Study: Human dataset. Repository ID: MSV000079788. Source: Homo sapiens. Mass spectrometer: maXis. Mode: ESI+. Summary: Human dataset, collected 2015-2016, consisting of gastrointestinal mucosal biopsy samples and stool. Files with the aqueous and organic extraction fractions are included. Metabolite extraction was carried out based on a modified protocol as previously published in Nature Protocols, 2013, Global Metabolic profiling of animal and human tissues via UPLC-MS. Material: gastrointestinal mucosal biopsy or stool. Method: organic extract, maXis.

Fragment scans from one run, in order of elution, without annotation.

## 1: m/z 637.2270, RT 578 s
147.0983=9
239.0176=6
295.0728=3
336.9821=37
337.9845=4
393.0378=37
394.0406=7
469.0589=8
525.1147=37
526.1177=10
581.1705=100
582.1729=29
583.1751=6
637.2255=28

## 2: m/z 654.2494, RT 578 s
147.0980=9
336.9814=16
337.9830=4
393.0360=21
469.0600=4
525.1142=28
526.1171=10
527.1197=3
581.1700=100
582.1723=30
583.1766=7
637.2250=76
638.2291=25
639.2324=6

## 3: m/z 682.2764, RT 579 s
147.0990=6
239.0162=7
283.0700=4
336.9802=16
337.9843=15
338.9910=4
393.0341=20
394.0408=17
395.0425=5
469.0599=7
470.0580=4
525.1121=15
526.1169=31
527.1221=9
581.1702=62
582.1735=100
583.1764=43
584.1770=9
637.2253=46
638.2273=62
639.2299=31
640.2394=10

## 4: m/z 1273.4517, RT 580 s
393.0395=4
525.1160=5
581.1729=41
582.1753=11
637.2285=100
637.3082=3
638.2297=37
639.2319=11

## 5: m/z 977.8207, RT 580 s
581.1718=6
582.1771=5
637.2257=18
638.2335=9
659.2078=100
660.2102=43
660.3014=3
661.2124=11

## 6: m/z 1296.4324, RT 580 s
637.2269=14
638.2281=5
659.2086=100
660.2102=50
661.2147=8

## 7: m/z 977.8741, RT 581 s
126.0399=6
147.1022=6
264.2542=6
340.2337=6
366.1081=7
390.3114=7
581.2047=6
602.2189=6
637.2642=17
638.2740=13
653.5182=6
658.3033=7
659.2393=100
660.2479=59
661.2382=10
661.2715=7
664.4067=6
672.5110=6
677.2422=12
736.2902=6
790.5255=7
826.0916=7

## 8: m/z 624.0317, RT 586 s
393.9695=4
455.9880=3
475.9922=3
477.9872=6
540.0048=14
558.0157=5
622.0291=100

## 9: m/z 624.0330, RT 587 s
393.9698=5
415.9709=3
455.9870=4
475.9930=4
477.9881=7
540.0049=13
558.0154=4
622.0287=100

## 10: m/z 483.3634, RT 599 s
107.0900=10
111.9637=10
141.0232=10
153.0187=11
172.9818=10
185.0085=10
186.8407=14
192.9958=11
199.0262=10
225.0288=12
239.1570=11
247.1755=11
253.7691=11
279.1451=12
305.1987=11
311.3165=10
339.2444=13
341.2967=11
348.8339=11
358.2108=11
376.7664=12
483.3652=100

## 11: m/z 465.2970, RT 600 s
97.9663=11
123.0864=12
129.9701=12
141.9595=16
147.1188=12
153.0211=11
169.0267=12
181.9981=13
200.9855=11
204.0575=12
223.0965=11
225.9241=12
239.0063=12
255.9681=12
268.0295=14
268.1467=12
268.9513=12
278.1083=11
293.1282=12
294.3086=14
393.3425=11
465.2951=100

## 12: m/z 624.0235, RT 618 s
393.9644=4
455.9818=3
477.9811=6
539.9966=12
558.0066=5
622.0193=100

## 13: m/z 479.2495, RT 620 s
115.9548=8
124.0849=7
143.0290=7
149.1260=10
156.9697=7
192.0205=8
226.0172=9
239.0741=7
245.0986=7
280.1284=10
285.2785=10
291.1467=8
300.2142=7
339.1846=7
357.2573=7
359.2325=7
359.3493=7
380.9344=7
397.7117=7
421.2393=7
427.3604=8
479.2494=100

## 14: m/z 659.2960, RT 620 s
141.9992=3
173.0746=4
207.0621=2
218.0649=3
270.1519=3
312.0592=3
341.1930=3
354.1832=3
357.2010=3
363.0211=2
365.1830=3
378.2854=2
390.0037=3
417.7381=3
444.1517=2
452.7005=3
461.1087=3
510.4939=2
610.5510=2
649.7604=2
657.4745=3
659.2966=100

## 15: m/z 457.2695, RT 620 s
130.0854=8
142.9981=8
158.9558=9
161.0956=8
161.9976=8
179.1120=10
184.8826=12
190.9780=7
191.1785=9
217.1538=8
228.0358=9
289.0900=10
291.0958=7
338.1926=8
345.1466=39
346.1526=11
381.2371=7
393.2213=8
401.2065=100
402.2137=29
404.2150=10
427.3480=8

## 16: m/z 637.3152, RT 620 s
101.9349=11
147.1133=18
165.0243=83
166.0272=16
179.1546=13
204.0868=11
239.0732=13
241.0523=33
297.1164=41
297.1552=12
321.1165=11
353.1744=78
354.1802=36
357.2010=11
468.0407=11
525.1983=18
527.1973=11
581.2548=56
582.2617=32
583.2740=12
599.8568=15
637.3142=100

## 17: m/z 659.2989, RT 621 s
121.0309=2
159.9929=3
177.1281=2
188.0042=2
226.1074=2
242.0312=2
242.1178=2
248.8477=2
262.8226=2
274.0773=2
305.1879=2
305.9210=2
338.1763=4
360.0023=3
398.2043=2
414.2890=2
478.3150=3
493.2008=3
537.6587=2
548.0417=2
640.3227=2
659.2977=100

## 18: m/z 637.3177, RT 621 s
98.9807=13
147.1142=14
165.0241=71
173.0327=14
175.0076=13
193.0083=16
194.1117=15
239.0716=20
241.0536=34
293.1281=12
295.1381=14
297.1102=17
353.1749=100
354.1775=32
463.1438=14
516.1424=14
525.1902=22
526.2014=14
581.2538=72
581.7170=14
582.2764=35
637.3161=71

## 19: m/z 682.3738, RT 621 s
165.0252=31
179.0965=15
184.0596=18
188.0914=14
241.0554=22
297.1097=29
317.8096=12
353.1721=65
354.1842=16
369.1259=12
489.6933=12
525.1972=35
525.2662=13
534.8003=13
581.2588=34
581.3412=12
582.2563=17
592.4715=15
622.0027=13
637.3177=100
638.3208=44
639.3284=21

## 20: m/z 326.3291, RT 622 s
93.0620=10
115.9575=19
121.0987=19
143.1031=12
197.9354=15
201.1729=11
202.8595=12
233.8903=19
235.8860=12
238.8811=10
239.0685=10
240.8698=11
254.8885=10
256.2531=49
258.2603=10
258.8708=13
261.8939=10
269.0168=10
269.1830=12
285.2703=18
310.1947=10
326.3292=100

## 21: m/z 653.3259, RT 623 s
144.0852=5
161.0354=10
165.0279=6
215.0748=5
225.0553=5
225.0795=5
267.2099=5
293.1244=5
311.1335=11
337.1879=7
341.0766=6
353.1826=9
367.1950=8
385.2082=12
477.3046=5
516.6689=5
582.2802=6
583.2700=5
597.2631=17
598.2607=12
637.3303=9
653.3278=100

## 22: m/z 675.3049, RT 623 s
97.0602=6
137.0976=5
142.0098=6
144.9862=6
173.0788=6
184.0139=5
184.0680=9
201.9902=5
220.8884=7
232.8634=6
243.2565=6
278.1030=7
290.0493=6
310.1580=7
321.2397=6
338.1754=8
416.8673=6
505.4262=8
548.4170=5
606.4962=6
643.2830=6
675.3072=100

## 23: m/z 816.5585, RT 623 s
184.0706=100
185.0755=8
186.0774=4
816.5574=11

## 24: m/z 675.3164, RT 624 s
95.9659=7
129.9679=7
141.9794=7
158.9643=7
170.0016=7
184.0707=8
200.1467=7
221.1987=7
253.0856=6
256.0732=11
296.1547=7
310.1562=12
338.1913=16
368.2230=6
378.7793=7
399.8464=6
404.1627=7
405.4624=6
435.1783=7
503.4016=6
662.3043=6
675.3174=100

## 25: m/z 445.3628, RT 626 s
127.0745=8
137.9852=11
138.0109=8
141.9695=8
143.9869=9
146.9983=10
168.0579=8
186.0237=9
196.0871=8
200.0229=8
206.1556=9
215.9472=9
233.1512=8
280.1357=8
321.2177=8
353.2097=9
365.2169=9
369.0969=10
393.2519=8
443.2829=11
443.3407=8
445.3639=100

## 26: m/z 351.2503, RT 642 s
90.0809=8
124.9983=26
149.0952=7
166.0646=12
172.0888=7
175.1164=7
184.0203=6
184.0725=100
185.0761=8
186.0717=7
198.2222=6
230.1429=22
244.8963=6
256.2625=10
257.2642=10
264.2682=30
265.2762=12
285.1865=6
295.1635=6
310.1602=6
320.2032=6
349.2832=6

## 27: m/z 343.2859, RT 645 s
124.9987=26
166.0673=7
175.0033=7
184.0726=100
186.0780=8
229.1233=8
229.9003=7
231.0923=8
235.0281=7
256.2704=7
257.2673=10
257.9054=7
264.2667=28
264.3120=12
265.2696=10
271.1562=6
279.1053=8
298.9182=7
301.1458=7
310.0831=7
320.8543=7
341.2646=8

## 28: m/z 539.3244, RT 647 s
129.9701=7
154.0210=8
184.0711=34
194.0409=8
205.1948=7
209.9977=7
226.0645=8
260.9307=8
264.9403=8
266.2491=8
300.2082=10
337.0109=7
362.0279=9
376.8974=7
379.2589=7
389.2502=8
441.0528=8
458.6621=9
484.2974=8
485.5668=8
491.8241=9
539.3228=100

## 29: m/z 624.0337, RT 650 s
393.9695=4
455.9871=4
475.9913=3
477.9879=5
540.0054=14
558.0153=4
622.0291=100

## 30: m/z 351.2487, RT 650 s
75.9663=7
76.0772=5
98.9847=9
104.1064=8
108.0836=5
124.0852=5
124.9997=32
135.1166=5
179.1028=5
180.1738=5
184.0723=100
187.0146=8
219.0311=5
230.1384=6
239.2368=5
256.2651=10
264.2682=80
264.7722=5
265.2672=20
266.7359=5
279.8995=5
349.1754=4

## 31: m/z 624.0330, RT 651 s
393.9705=4
413.9764=3
455.9853=4
475.9930=4
477.9885=5
540.0042=15
558.0148=5
622.0289=100
624.0313=3

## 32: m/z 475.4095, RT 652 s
115.9742=14
162.9081=13
175.0269=13
184.8841=16
190.0167=13
214.2534=13
293.1520=15
309.1352=14
309.1597=17
335.9026=13
342.3156=15
369.7501=13
383.4590=19
399.7231=13
417.3672=52
418.3672=24
418.4576=14
426.3127=15
432.2680=20
473.2459=13
473.4006=31
475.4103=100

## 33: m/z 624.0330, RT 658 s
477.9889=5
540.0055=13
558.0133=5
622.0289=100

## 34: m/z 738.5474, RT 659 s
121.0988=3
158.9618=3
184.0732=14
186.0807=3
264.2679=3
275.2269=3
282.8571=3
309.0270=3
342.1980=3
373.2252=3
375.2439=3
376.2496=4
394.7473=4
412.4608=4
483.7029=3
484.3312=8
518.2990=4
554.5111=3
621.5514=3
625.4278=3
736.0355=4
738.5449=100

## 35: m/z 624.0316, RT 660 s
393.9689=3
455.9856=3
475.9905=5
477.9880=6
540.0052=12
558.0151=5
622.0291=100

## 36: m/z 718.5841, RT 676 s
75.0491=7
97.1026=6
125.0014=9
148.8478=6
149.1049=5
165.1663=5
184.0733=100
185.0775=11
193.2417=6
240.2803=6
254.2838=8
264.2629=12
266.2525=6
266.2830=13
272.2560=20
282.2854=9
284.2990=8
538.5156=64
539.5189=23
556.5256=27
557.5259=6
651.2705=8

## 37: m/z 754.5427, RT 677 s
97.1054=6
119.0804=5
126.0045=5
146.9826=18
184.0747=100
185.0762=5
202.1698=5
274.0862=5
283.7260=5
353.8220=6
356.2115=5
395.2328=5
465.2229=6
522.8297=6
547.4750=10
563.4451=5
569.4661=5
596.7972=5
606.8620=5
693.4540=7
752.5333=11
754.5363=6

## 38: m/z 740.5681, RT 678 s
117.0824=7
152.8553=8
184.0728=26
184.1055=8
243.0263=7
264.2711=18
264.3252=10
265.2776=9
283.1638=7
299.1924=8
337.9379=8
359.2605=8
396.9853=7
405.2459=7
426.9325=8
556.5182=7
597.4907=11
598.5025=13
680.4992=9
680.5401=7
738.5734=7
740.5670=100

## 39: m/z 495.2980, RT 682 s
133.1025=11
135.1259=11
137.0971=10
184.0704=37
184.9518=10
186.0699=10
220.9386=10
230.9443=11
255.1706=11
255.9523=12
285.0812=11
286.9638=11
290.9577=11
312.8757=10
313.2743=10
352.0340=11
366.0445=10
369.1429=12
448.3172=11
462.1641=11
493.4424=11
495.2980=100

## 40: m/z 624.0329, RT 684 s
455.9869=4
477.9877=7
540.0059=12
558.0157=5
622.0290=100

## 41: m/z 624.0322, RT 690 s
393.9703=4
477.9871=5
540.0043=13
558.0148=5
622.0290=100
624.0317=4

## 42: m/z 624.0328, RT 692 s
393.9701=4
475.9925=4
477.9872=6
540.0042=12
558.0145=5
622.0288=100

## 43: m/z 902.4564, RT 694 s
78.0297=16
104.1036=15
144.0624=19
146.9799=26
168.0645=14
184.0721=18
186.0722=19
186.0904=17
204.0868=42
246.9083=17
264.2686=31
269.1177=17
303.9818=28
305.9816=100
306.9820=49
307.9818=13
313.2717=19
524.3055=23
573.5114=14
646.6149=20
647.6115=13
902.4599=34

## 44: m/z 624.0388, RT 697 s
475.9979=3
477.9923=7
540.0104=14
558.0214=5
622.0351=100

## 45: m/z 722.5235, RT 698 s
117.0710=13
129.0555=8
129.0730=12
131.0871=9
137.0983=7
143.0856=11
159.1191=9
161.1349=13
169.1050=7
173.1375=8
184.0757=23
185.0828=7
201.1661=8
266.2879=14
279.2733=21
280.2721=9
359.2636=100
360.2667=33
364.2699=14
365.2681=11
581.5057=8
583.5233=10

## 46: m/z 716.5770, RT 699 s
146.9868=8
184.0759=100
198.2402=7
205.1763=8
221.9103=8
247.2506=8
252.2739=19
252.8883=8
264.2722=68
265.2806=22
273.1522=8
280.0549=8
282.2864=17
283.2775=8
310.1732=9
343.0181=8
518.5046=20
535.0186=8
536.5170=24
537.5200=8
562.0699=8
698.5704=8

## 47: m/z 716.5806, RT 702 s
100.0731=10
138.0303=10
139.0809=10
184.0773=100
247.2538=12
253.2777=14
264.2742=63
265.2747=16
310.6783=11
350.2611=10
374.2093=9
409.1178=10
444.4296=10
495.5229=11
506.5059=13
518.5012=12
519.5117=10
527.9942=9
536.5085=26
538.5287=12
583.6504=12
608.5898=10

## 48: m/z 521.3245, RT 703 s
113.0032=6
115.9723=6
121.0617=7
166.0855=6
184.0777=15
190.0233=6
193.0908=8
197.0442=6
199.0264=6
201.9348=6
245.8759=8
254.1543=6
261.0614=6
339.0206=6
345.1530=8
371.3112=6
392.2297=6
401.7807=6
419.2225=15
420.2305=8
516.3112=6
521.3221=100

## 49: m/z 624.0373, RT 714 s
393.9727=4
475.9965=4
477.9925=6
540.0100=14
558.0198=5
622.0349=100
624.0405=3

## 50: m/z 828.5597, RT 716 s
95.0835=11
146.9820=77
147.9849=10
159.1216=11
179.1830=15
184.0750=71
264.2706=17
305.9818=17
382.2093=10
387.2896=12
388.2982=11
551.2952=13
623.5127=16
624.5135=23
645.4908=100
646.4993=16
647.4983=23
769.4915=62
770.4918=33
771.4816=22
826.5278=11
828.5626=75

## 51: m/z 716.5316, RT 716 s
109.1019=8
179.1856=6
184.0769=29
189.1677=8
227.2175=5
239.2439=13
245.2290=8
282.0700=6
282.2845=51
283.2849=10
306.2885=9
309.2977=5
310.3137=28
313.2775=9
337.2738=11
341.3115=18
393.2545=6
438.3094=6
575.5090=100
576.5162=55
577.5215=20
714.5069=8

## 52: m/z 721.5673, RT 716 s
109.1046=4
133.1047=3
140.0688=4
184.0784=21
196.2156=4
276.2381=4
282.2828=100
283.2855=28
300.2901=11
301.2915=3
310.3138=47
311.3205=14
313.2784=15
314.2806=6
328.3297=6
329.3321=4
341.3096=39
342.3125=6
577.5211=10
719.5486=3
721.5610=3

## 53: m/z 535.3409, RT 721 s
95.0860=5
170.8899=5
178.9764=5
191.1872=4
239.0607=6
261.9265=4
279.2343=6
307.9968=5
309.1421=4
314.9886=5
318.7889=5
318.9806=5
320.9789=4
349.2388=4
352.1796=5
395.0917=4
406.7972=5
428.1628=5
428.7718=4
454.3107=4
499.2112=4
535.3408=100

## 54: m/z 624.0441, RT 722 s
476.0011=3
477.9963=5
540.0159=13
558.0270=4
622.0417=100
624.0469=4

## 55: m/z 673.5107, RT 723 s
121.0662=13
149.9978=11
167.1453=12
201.0913=11
235.1032=11
247.2369=11
274.1883=12
333.1751=45
333.2664=13
335.2268=50
336.9270=12
337.2920=13
340.3031=18
341.3159=12
344.2307=16
369.9225=15
391.2590=16
415.2460=13
569.9918=12
670.4841=12
671.4941=43
673.5134=100

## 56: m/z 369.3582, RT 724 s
95.0867=13
105.0716=33
107.0874=12
109.1027=43
119.0872=25
121.1040=20
123.1183=22
133.1044=36
135.1188=48
145.1020=14
147.1191=100
149.1334=24
159.1198=14
161.1353=95
175.1505=50
187.1498=13
189.1654=15
201.1672=15
203.1817=14
215.1828=22
243.2136=13
369.3571=29

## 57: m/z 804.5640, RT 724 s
125.0018=4
146.9841=32
184.0763=100
313.2793=6
441.2443=3
489.2461=5
599.5116=12
600.5140=6
621.4955=43
622.4977=25
623.5033=5
745.4875=31
746.4949=20
747.4943=6
804.5658=32

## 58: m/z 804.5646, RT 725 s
146.9846=79
147.9878=4
164.9962=4
184.0762=72
185.0776=6
239.2386=4
313.2786=16
314.2817=4
489.2458=9
599.5119=18
600.5152=13
621.4956=100
622.4978=55
623.5025=10
745.4892=72
746.4935=34
747.4977=7
804.5638=85

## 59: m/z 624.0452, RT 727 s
393.9761=5
415.9805=3
455.9977=4
476.0039=4
477.9987=5
540.0162=14
558.0263=4
622.0411=100
624.0463=4

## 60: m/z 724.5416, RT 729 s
107.0881=9
117.0713=8
121.1022=7
131.0885=9
133.1032=8
147.1205=8
149.1360=10
159.1201=8
161.1344=11
175.1158=8
184.0772=29
185.0785=11
187.1517=10
201.1652=9
203.1853=12
267.2940=8
270.2408=8
279.2732=16
361.2805=100
362.2850=42
363.2878=9
364.2685=39

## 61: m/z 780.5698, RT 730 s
146.9854=43
184.0780=100
575.5163=11
576.5179=5
597.4987=27
598.5010=10
721.4933=20
722.4965=8
780.5684=28

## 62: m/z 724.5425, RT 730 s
95.0849=7
107.0880=11
121.1067=6
129.0572=6
133.1050=10
171.1207=8
184.0754=16
185.0800=7
185.1368=6
201.1643=8
203.1841=24
266.2905=16
269.2343=7
279.2768=19
280.2827=6
330.2901=9
361.2820=100
362.2843=40
364.2697=34
365.2716=7
583.5174=12
584.5206=10

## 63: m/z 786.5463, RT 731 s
184.0779=100
185.0806=14
186.0820=4
478.3399=11
479.3437=5
502.3401=13
503.3440=4
783.5878=6
